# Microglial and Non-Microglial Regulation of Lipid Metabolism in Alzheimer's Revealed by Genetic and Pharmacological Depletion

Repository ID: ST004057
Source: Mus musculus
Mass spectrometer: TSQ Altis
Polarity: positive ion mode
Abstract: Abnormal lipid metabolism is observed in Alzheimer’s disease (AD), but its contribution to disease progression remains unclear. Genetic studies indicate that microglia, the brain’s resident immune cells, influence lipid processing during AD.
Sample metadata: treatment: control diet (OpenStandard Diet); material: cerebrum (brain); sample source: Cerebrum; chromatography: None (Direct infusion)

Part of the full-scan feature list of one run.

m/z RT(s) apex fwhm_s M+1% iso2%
852.9 313 2.9e5 6 - -
867.5 313 2.6e5 8 - -
887.0 314 2.2e5 9 - -
747.2 316 4.6e5 6 - -
828.1 316 3.9e5 13 - -
887.9 316 2.7e5 3 - -
937.6 316 2.3e5 4 - -
710.2 317 3.7e5 15 - -
824.1 317 2.6e5 14 - -
878.8 317 2.4e5 9 - -
707.8 317 2.3e5 10 - -
874.6 318 4.9e5 4 64 -
616.5 319 7.3e5 4 - -
748.4 319 7.1e5 14 - -
955.0 319 3.6e5 16 - -
955.8 319 3.6e5 13 - -
701.6 320 6.1e5 17 - -
875.3 320 4.2e5 7 - -
942.4 320 2.8e5 18 - -
861.8 321 5.2e5 18 71 -
674.6 321 4.5e5 6 - -
861.0 321 3.2e5 12 - -
958.0 321 3.0e5 269 78 -
883.2 321 2.6e5 8 - -
746.5 321 6.8e5 11 - -
714.5 321 5.6e5 4 - -
748.7 321 4.7e5 12 - -
672.7 321 3.8e5 18 - -
825.7 321 3.7e5 16 - -
917.7 321 2.7e5 11 - -
915.8 322 6.3e5 6 - -
855.5 322 4.3e5 13 - -
956.8 322 2.8e5 30 - -
985.0 322 2.7e5 33 - -
893.6 322 2.7e5 43 - -
957.8 322 2.7e5 26 84 -
987.4 322 2.5e5 13 - -
649.5 323 6.0e5 3 - -
938.6 323 3.6e5 6 50 -
858.9 323 3.5e5 6 - -
854.2 323 3.5e5 7 - -
920.6 323 2.8e5 10 88 -
866.5 323 2.8e5 14 - -
925.0 323 2.7e5 17 - -
786.1 323 2.6e5 6 - -
999.0 323 2.6e5 6 - -
947.0 323 2.5e5 10 - -
892.9 323 2.5e5 14 - -
704.0 323 2.3e5 9 - -
991.0 323 2.3e5 18 - -
857.2 324 2.8e5 7 - -
996.0 324 2.6e5 23 - -
960.5 324 2.6e5 36 - -
932.4 324 2.5e5 299 - -
889.1 324 2.4e5 14 - -
931.4 324 2.4e5 39 - -
912.2 324 2.3e5 5 - -
994.2 325 4.6e5 4 - -
969.5 325 2.9e5 13 - -
895.8 325 2.6e5 23 - -
956.3 325 2.4e5 12 - -
948.6 325 4.2e5 10 - -
962.4 325 2.6e5 28 - -
929.8 325 2.4e5 18 - -
918.9 325 2.3e5 15 - -
623.2 325 2.2e5 8 - -
962.8 326 2.8e5 19 93 -
687.2 326 2.7e5 6 - -
713.2 326 2.5e5 10 - -
845.7 327 7.1e5 6 - -
998.6 327 3.6e5 12 - -
678.1 327 3.5e5 10 - -
675.7 327 3.4e5 7 - -
996.6 327 3.3e5 16 96 -
970.4 327 2.5e5 14 - -
826.4 327 2.3e5 5 - -
961.7 327 2.3e5 49 - -
896.6 328 3.3e5 275 - -
906.9 328 3.1e5 5 - -
977.3 328 2.9e5 14 - -
906.1 328 2.9e5 12 - -
923.9 328 2.5e5 10 - -
654.6 329 4.3e5 4 - -
885.9 329 4.1e5 11 - -
970.8 329 3.6e5 42 89 -
845.8 329 3.3e5 8 - -
955.4 329 3.0e5 6 - -
984.5 329 3.0e5 19 - -
969.0 329 3.0e5 15 - -
939.1 329 2.7e5 15 - -
925.8 329 2.6e5 22 - -
995.0 329 2.4e5 29 - -
979.5 329 2.3e5 6 - -
648.5 329 2.2e5 38 - -
673.3 329 7.3e5 12 - -
875.3 329 5.9e5 3 - -
727.5 329 3.7e5 35 - -
699.5 329 3.0e5 26 - -
988.5 329 2.9e5 13 - -
871.3 329 2.7e5 20 - -
